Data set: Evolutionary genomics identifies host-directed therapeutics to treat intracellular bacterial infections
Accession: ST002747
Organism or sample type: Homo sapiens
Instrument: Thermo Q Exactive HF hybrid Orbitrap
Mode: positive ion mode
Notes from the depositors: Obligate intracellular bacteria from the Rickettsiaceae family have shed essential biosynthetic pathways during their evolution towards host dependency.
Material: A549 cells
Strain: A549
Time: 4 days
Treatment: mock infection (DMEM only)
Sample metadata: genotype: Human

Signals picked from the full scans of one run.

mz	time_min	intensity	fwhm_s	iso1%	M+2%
178.0902	8.82	4.3e5	4	-	-
384.9667	8.82	3.3e5	8	-	-
289.1504	8.82	3.0e5	5	-	-
192.0240	8.82	2.7e5	7	-	-
199.0690	8.82	2.6e5	5	-	-
790.9283	8.83	3.5e5	7	-	-
198.0846	8.83	2.9e5	3	-	-
64.0159	8.83	9.4e5	7	-	-
77.0390	8.83	5.0e5	4	-	-
216.0944	8.83	4.9e5	18	-	-
189.1729	8.84	2.4e6	3	6	-
93.0738	8.84	2.2e6	13	-	-
201.0869	8.84	1.4e6	4	-	-
183.1469	8.84	1.2e6	4	-	-
135.1015	8.84	7.1e5	74	-	-
113.0709	8.84	5.1e5	4	-	-
456.1622	8.84	4.3e5	3	-	-
525.8058	8.84	3.8e5	3	51	-
166.1204	8.84	2.8e5	4	-	-
192.1381	8.84	2.8e5	18	-	-
728.4404	8.84	2.6e5	3	-	-
801.4171	8.84	2.4e5	6	103	-
106.0862	8.85	1.4e6	29	5	-
294.1810	8.85	1.2e6	3	19	-
380.1659	8.85	1.1e6	3	15	-
203.0526	8.85	6.1e5	3	-	-
182.9851	8.85	5.7e5	61	-	-
112.1120	8.85	4.2e5	61	-	-
117.1022	8.85	3.9e5	4	-	-
457.1660	8.85	3.6e5	5	34	-
214.9690	8.85	3.6e5	8	-	-
364.7242	8.85	3.4e5	3	47	-
373.7006	8.85	2.4e5	4	-	-
144.9821	8.86	5.9e5	11	-	-
222.0970	8.86	1.9e6	3	-	-
302.1344	8.86	1.1e6	5	18	-
798.9399	8.86	5.1e5	7	108	-
345.1766	8.86	3.2e5	8	-	-
182.1023	8.86	3.2e5	7	-	-
122.0811	8.87	2.1e6	26	-	-
328.1501	8.87	1.4e6	4	15	-
204.0978	8.87	8.6e5	4	-	-
214.1017	8.87	6.9e5	15	-	-
622.2797	8.87	3.5e5	3	33	-
238.0449	8.88	1.3e6	5	-	-
600.2983	8.88	9.8e5	3	31	-
529.2613	8.88	7.0e5	3	27	-
198.0523	8.88	4.8e5	5	-	-
322.1063	8.88	9.9e5	3	13	-
537.1325	8.88	3.2e5	4	-	-
214.1051	8.88	2.8e5	5	-	-
472.6086	8.89	1.1e6	4	82	-
539.3077	8.89	5.7e5	4	106	-
260.1239	8.89	3.7e5	7	-	-
373.2554	8.89	3.6e5	2	-	-
431.1187	8.89	2.5e5	3	-	-
365.1052	8.90	1.4e6	8	-	-
374.1555	8.90	6.5e5	3	-	-
332.0949	8.90	2.2e6	5	12	-
653.1641	8.90	2.8e5	4	-	-
564.3173	8.91	1.5e6	3	52	-
345.2242	8.91	7.9e5	3	19	-
292.1025	8.91	7.3e5	5	14	-
88.0757	8.91	6.8e5	75	-	-
274.0919	8.91	6.7e5	5	13	-
787.4766	8.91	3.9e5	4	102	-
301.1504	8.91	3.6e5	8	-	-
104.0706	8.91	2.6e5	20	-	-
493.2785	8.92	3.1e5	5	84	-
528.2033	8.92	2.5e5	3	-	-
260.1967	8.92	2.0e6	3	13	-
280.1025	8.92	2.9e5	5	-	-
100.0759	8.93	1.9e6	2	-	-
241.0794	8.93	5.5e5	4	-	-
423.7285	8.93	4.1e5	5	-	-
702.3780	8.93	3.6e5	2	41	-
402.0940	8.94	1.6e6	3	15	-
429.1978	8.94	2.6e5	6	20	-
360.1499	8.95	8.7e5	6	14	-
833.4581	8.95	6.6e5	3	142	-
158.1288	8.95	4.0e5	3	-	-
204.1474	8.95	1.9e6	3	-	-
343.1233	8.95	3.7e5	4	-	-
332.6923	8.95	3.0e5	7	-	-
366.1087	8.95	2.5e5	6	-	-
134.0811	8.97	2.8e5	29	-	-
88.1121	8.97	2.7e5	72	-	-
312.1163	8.97	5.0e5	3	-	-
252.6391	8.97	4.7e5	5	-	-
405.1436	8.98	4.2e5	3	-	-
214.1051	8.98	2.8e5	2	-	-
142.9480	8.99	3.4e5	11	-	-
655.8379	8.99	2.9e5	3	75	-
77.0390	8.99	4.2e5	8	-	-
214.0320	8.99	2.5e5	7	-	-
133.0607	9.00	1.5e6	3	-	-
195.0029	9.00	8.1e5	3	-	-
367.1209	9.00	5.9e5	4	-	-
251.1235	9.00	5.4e5	3	-	-
577.3506	9.00	4.2e5	4	84	-
362.1656	9.00	3.2e5	4	-	-
716.0639	9.00	3.0e5	3	111	-
323.1449	9.00	2.5e5	4	-	-
133.0801	9.01	7.5e5	15	-	-
282.1181	9.01	3.5e5	4	-	-
488.2347	9.01	3.2e5	3	-	-
567.8076	9.01	2.5e5	5	44	-
370.0521	9.01	6.7e5	3	-	-
389.1779	9.01	4.9e5	2	-	-
712.0482	9.01	4.7e5	3	98	-
177.0869	9.02	1.3e6	3	9	-
168.0767	9.02	9.0e5	5	-	-
405.1979	9.02	6.7e5	3	19	-
775.3941	9.02	4.0e5	3	32	-
634.3570	9.02	3.6e5	4	-	-
136.0617	9.03	8.0e5	10	-	-
214.0738	9.03	3.3e5	8	-	-
248.1239	9.04	4.1e5	3	-	-
93.0738	9.04	1.5e6	3	-	-
637.1568	9.04	7.1e5	3	20	-
291.0645	9.04	3.5e5	3	-	-
218.1135	9.04	3.5e5	3	-	-
290.0804	9.04	3.2e5	4	-	-
84.0450	9.04	2.8e5	3	-	-
77.0227	9.05	2.7e6	3	-	-
179.0484	9.05	2.7e6	4	6	5
219.0974	9.05	2.0e6	3	10	-
655.1538	9.05	1.0e6	4	25	-
233.0589	9.05	1.0e6	4	11	-
333.1764	9.05	6.3e5	4	-	-
162.0219	9.05	5.8e5	4	-	-
222.1162	9.05	5.1e5	3	-	-
76.0222	9.05	4.2e5	3	-	-
77.2721	9.05	3.8e5	3	-	-
634.1062	9.05	3.2e5	3	87	-
103.1229	9.05	3.0e5	3	-	-
245.0589	9.05	2.9e5	2	-	-
77.2735	9.05	2.7e5	3	-	-
214.0800	9.06	6.6e5	13	-	-
830.9928	9.06	4.8e5	3	107	-
732.7469	9.06	3.9e5	3	112	-
357.2497	9.06	3.1e5	4	-	-
487.7850	9.06	2.8e5	4	50	-
414.2709	9.06	2.6e5	4	-	-
868.4097	9.06	4.4e5	3	166	-
862.7362	9.06	2.6e5	2	-	-
741.9083	9.07	2.5e6	3	45	-
742.1590	9.07	2.1e6	3	-	-
741.6578	9.07	1.4e6	3	44	-
251.0695	9.08	2.2e6	3	8	12
426.7378	9.08	1.6e6	3	51	-
447.1720	9.08	1.2e6	3	20	-
61.0398	9.08	8.8e5	19	-	-
361.1714	9.08	5.8e5	2	-	-
359.2399	9.08	5.7e5	4	-	-
799.4487	9.08	5.2e5	3	85	-
322.1872	9.08	5.1e5	4	-	-
359.2650	9.08	3.6e5	2	-	-
259.0857	9.08	3.5e5	3	-	-
124.0869	9.08	3.3e5	4	-	-
816.2733	9.08	2.9e5	3	89	-
869.4115	9.08	2.7e5	4	-	-
635.3613	9.08	3.9e5	3	88	-
293.1655	9.08	2.8e5	3	-	-
214.0323	9.09	2.5e5	3	-	-
114.0662	9.10	2.7e6	3	-	-
90.0550	9.10	7.1e5	25	-	-
336.0680	9.10	5.6e5	3	-	-
632.1266	9.10	4.4e5	2	-	-
355.7552	9.10	4.2e5	7	36	-
344.0588	9.10	3.9e5	2	-	-
204.1229	9.10	3.2e5	2	-	-
525.2767	9.10	3.2e5	3	68	-
289.2065	9.10	2.6e5	3	-	-
719.4242	9.10	2.6e5	2	71	-
249.1079	9.11	2.2e6	3	-	-
100.0757	9.11	2.1e6	7	-	-
198.0889	9.11	9.8e5	2	-	-
628.8246	9.11	8.0e5	5	84	-
86.0962	9.11	7.7e5	1	-	-
493.0256	9.11	7.1e5	1	-	-
347.0248	9.11	4.8e5	1	-	-
504.2749	9.11	3.5e5	2	-	-
503.2733	9.11	2.0e6	3	56	-
342.0697	9.11	1.5e6	3	-	-
97.0284	9.11	1.0e6	4	-	-
339.1081	9.12	2.4e6	2	-	-
352.0554	9.12	1.6e6	2	-	-
91.7832	9.12	6.7e5	2	-	-
184.7768	9.13	1.5e6	2	-	-
183.3734	9.13	1.3e6	2	-	-
414.0919	9.13	1.2e6	2	-	-
104.1070	9.13	8.9e5	2	-	-
150.9789	9.13	8.5e5	4	-	-
304.0322	9.13	8.1e5	2	-	-
248.0531	9.13	4.4e5	3	-	-
440.0460	9.13	3.9e5	2	-	-
279.1680	9.13	2.2e6	2	25	-
231.0265	9.13	1.4e6	2	-	-
423.0195	9.13	1.1e6	2	-	-
271.0744	9.13	1.1e6	3	-	-
194.0481	9.13	6.0e5	4	-	-
167.0709	9.13	3.8e5	3	-	-
116.0107	9.14	2.1e6	5	-	-
140.0107	9.14	1.8e6	5	-	-
249.0538	9.14	1.5e6	4	-	-
294.1810	9.14	1.4e6	2	-	-
282.0503	9.14	4.7e5	3	-	-
816.4405	9.14	4.0e5	6	-	-
60.0810	9.14	3.1e5	5	-	-
218.1134	9.15	1.2e6	3	-	-
133.0607	9.15	8.2e5	2	-	-
205.0816	9.15	9.5e5	8	-	-
345.2242	9.15	5.7e5	3	-	-
557.3401	9.15	4.4e5	2	-	-
313.6845	9.16	8.0e5	2	-	-
177.0871	9.16	7.6e5	3	-	-
392.9145	9.16	7.0e5	5	-	-
490.8914	9.16	3.4e5	5	-	-
88.0393	9.17	2.3e6	3	-	-
116.0342	9.17	1.2e6	4	-	-
252.1077	9.17	5.8e5	2	-	-
409.9411	9.17	5.4e5	5	-	-
288.2281	9.17	5.2e5	2	-	-
204.1474	9.17	4.0e5	2	-	-
605.8946	9.17	3.4e5	4	-	-
588.8678	9.17	2.6e5	3	-	-
74.0237	9.18	7.3e5	2	-	-
199.1316	9.18	6.7e5	3	-	-
691.6278	9.18	3.8e5	2	94	-
90.0913	9.18	3.4e5	6	-	-
406.2320	9.18	6.8e5	4	41	-
77.0390	9.18	4.7e5	6	-	-
214.0997	9.19	6.2e5	6	-	-
454.1817	9.19	4.2e5	2	-	-
375.2235	9.19	4.1e5	3	-	-
317.2181	9.19	3.2e5	3	-	-
187.0711	9.19	2.8e5	2	-	-
214.0738	9.20	2.8e5	3	-	-
112.1121	9.20	4.6e5	19	-	-
347.2290	9.20	4.5e5	2	-	-
186.1236	9.20	4.3e5	3	-	-
207.0975	9.21	1.8e6	3	-	-
323.1999	9.21	1.0e6	3	29	-
227.6548	9.21	3.1e5	3	-	-
626.3870	9.21	2.7e5	5	73	-
187.1260	9.21	2.6e5	5	-	-
248.1241	9.22	5.0e5	2	-	-
170.0923	9.22	3.8e5	3	-	-
214.6469	9.22	3.5e5	2	-	-
306.1591	9.22	3.2e5	3	-	-
233.6547	9.22	3.0e5	3	-	-
428.0364	9.22	7.3e5	16	-	-
474.2922	9.22	6.1e5	3	30	-
834.4180	9.22	2.9e5	3	-	-
234.1083	9.22	2.7e5	2	-	-
498.0318	9.22	2.6e5	3	-	-
349.0542	9.23	1.7e6	4	11	-
163.0713	9.23	1.4e6	2	-	-
277.1029	9.23	1.1e6	2	-	-
274.1872	9.23	7.2e5	2	-	-
187.0001	9.23	5.4e5	14	-	-
137.0458	9.24	3.5e5	4	-	-
158.6208	9.24	3.4e5	2	-	-
316.8505	9.24	2.5e5	3	-	-
204.0978	9.24	7.0e5	3	-	-
834.7532	9.24	3.1e5	3	77	-
328.6954	9.25	1.4e6	3	32	-
191.0661	9.25	1.1e6	3	-	-
184.0656	9.25	1.0e6	7	-	-
211.0383	9.26	9.1e5	3	-	-
343.2030	9.26	8.4e5	3	45	-
319.1398	9.26	6.9e5	2	18	-
263.0524	9.26	4.1e5	3	-	-
90.0914	9.26	2.5e5	11	-	-
255.1450	9.27	1.7e6	3	10	-
472.2798	9.27	1.4e6	3	-	-
472.0291	9.27	1.4e6	3	66	-
276.1188	9.27	9.3e5	3	13	-
190.0822	9.27	5.6e5	2	-	-
250.1528	9.27	4.5e5	2	20	-
189.1346	9.27	3.5e5	2	-	-
351.2004	9.27	3.0e5	3	36	-
472.7811	9.27	2.4e5	2	-	-
175.1441	9.27	7.8e5	3	-	-
172.1205	9.27	6.4e5	4	24	-
343.2339	9.27	5.8e5	4	-	-
629.0363	9.27	4.8e5	3	99	-
553.2823	9.27	4.4e5	3	55	-
331.2086	9.27	3.8e5	3	-	-
450.2633	9.27	3.1e5	3	37	-
338.1821	9.28	1.9e6	3	16	-
569.3293	9.28	6.9e5	3	26	-
278.1532	9.28	4.0e5	2	-	-
214.1015	9.29	6.8e5	16	-	-
235.0923	9.29	1.4e6	3	9	-
97.0284	9.29	8.3e5	2	-	-
214.0799	9.29	5.7e5	8	-	-
77.0390	9.29	4.4e5	4	-	-
130.0862	9.30	3.8e5	3	-	-
227.1137	9.30	3.3e5	3	-	-
253.0082	9.30	2.6e5	4	-	-
262.1032	9.31	8.2e5	3	-	-
185.1158	9.31	6.8e5	6	23	-
123.5942	9.31	6.0e5	3	-	-
213.0158	9.31	4.0e5	4	-	-
248.0530	9.31	3.9e5	4	-	-
144.9821	9.32	6.9e5	25	-	-
324.7005	9.32	6.7e5	3	31	-
307.7083	9.32	4.4e5	2	-	-
534.9402	9.32	8.6e5	3	75	-
204.0978	9.32	8.2e5	2	-	-
163.0713	9.32	7.7e5	2	-	-
253.1294	9.32	2.9e5	4	-	-
234.1083	9.33	8.2e5	4	-	-
288.1759	9.33	4.0e5	3	35	-
760.4312	9.33	2.9e5	3	87	-
883.2013	9.33	2.7e5	3	-	-
535.6078	9.34	4.5e5	4	-	-
303.2025	9.34	4.4e5	3	-	-
760.6811	9.34	4.3e5	2	-	-
157.1349	9.34	4.3e5	3	-	-
760.8063	9.34	3.5e5	3	-	-
676.0501	9.34	3.3e5	4	-	-
676.2733	9.34	2.6e5	4	-	-
238.0920	9.34	1.2e6	3	6	-
72.0808	9.34	8.2e5	2	-	-
760.5554	9.34	5.2e5	3	-	-
681.0065	9.34	3.5e5	3	105	-
106.0499	9.34	2.8e5	3	-	-
356.1926	9.34	2.5e5	3	-	-
89.1072	9.35	1.1e6	1	-	-
263.0872	9.35	1.1e6	3	13	-
214.0800	9.35	6.7e5	8	-	-
184.0605	9.35	3.7e5	8	-	-
214.0736	9.35	3.1e5	5	-	-
233.0589	9.36	1.2e6	5	9	-
310.1758	9.36	6.6e5	3	15	-
275.1348	9.36	5.5e5	3	-	-
301.1519	9.36	5.1e5	3	-	-
688.8875	9.36	4.4e5	3	96	-
389.2140	9.36	3.7e5	3	20	-
676.6815	9.36	3.1e5	3	85	-
249.6495	9.36	3.1e5	2	-	-
317.2181	9.36	3.0e5	3	-	-
215.0484	9.36	2.8e5	5	-	-
100.0757	9.36	2.0e6	4	-	-
114.0662	9.36	1.3e6	9	-	-
255.0642	9.36	5.7e5	3	-	-
467.7646	9.36	5.5e5	3	60	-
292.1025	9.36	4.7e5	9	-	-
207.6391	9.36	4.0e5	3	-	-
219.6390	9.36	3.1e5	3	-	-
213.6391	9.37	8.1e5	3	20	-
309.1290	9.38	1.7e6	3	12	-
447.2422	9.38	1.2e6	3	49	-
221.0767	9.38	8.9e5	3	-	-
546.2027	9.38	5.9e5	3	28	-
356.1657	9.38	5.9e5	2	46	-
435.2084	9.38	4.5e5	3	-	-
276.1188	9.39	4.6e5	3	-	-
77.0390	9.39	4.5e5	7	-	-
172.1080	9.39	3.8e5	3	-	-
227.1137	9.39	9.0e5	3	-	-
171.1128	9.39	3.7e5	3	-	-
606.3710	9.39	3.4e5	3	87	-
144.0655	9.39	3.1e5	8	-	-
563.2290	9.39	2.5e5	3	-	-
205.0818	9.40	2.4e6	3	11	-
235.0923	9.40	1.8e6	3	8	-
161.1284	9.40	1.1e6	3	-	-
209.1390	9.40	8.6e5	3	23	-
387.6981	9.40	7.3e5	5	-	-
189.1345	9.40	6.8e5	3	-	-
217.0818	9.40	5.3e5	3	-	-
844.7860	9.40	4.4e5	2	98	-
138.0549	9.40	4.3e5	5	-	-
361.2079	9.40	3.9e5	3	-	-
405.7140	9.40	3.7e5	2	36	-
578.2668	9.40	3.3e5	3	-	-
543.2602	9.40	2.8e5	2	87	-
214.0738	9.41	3.1e5	5	-	-
272.1715	9.41	2.6e6	3	11	-
137.0911	9.41	5.2e5	3	-	-
715.9276	9.41	4.7e5	3	114	-
175.1189	9.41	4.3e5	3	-	-
214.0323	9.41	2.4e5	17	-	-
234.1082	9.42	8.6e5	2	-	-
260.1715	9.42	4.9e5	3	-	-
388.1997	9.42	3.7e5	5	31	-
214.1052	9.42	2.6e5	5	-	-
130.1226	9.42	2.5e5	2	-	-
485.1295	9.42	2.5e5	5	-	-
100.0757	9.43	2.1e6	5	-	-
331.0357	9.43	1.8e6	9	-	-
380.1118	9.43	7.9e5	16	-	-
690.4162	9.43	7.8e5	3	49	-
460.6132	9.43	6.2e5	4	56	-
307.5066	9.43	5.0e5	3	75	-
83.0604	9.43	4.9e5	6	-	-
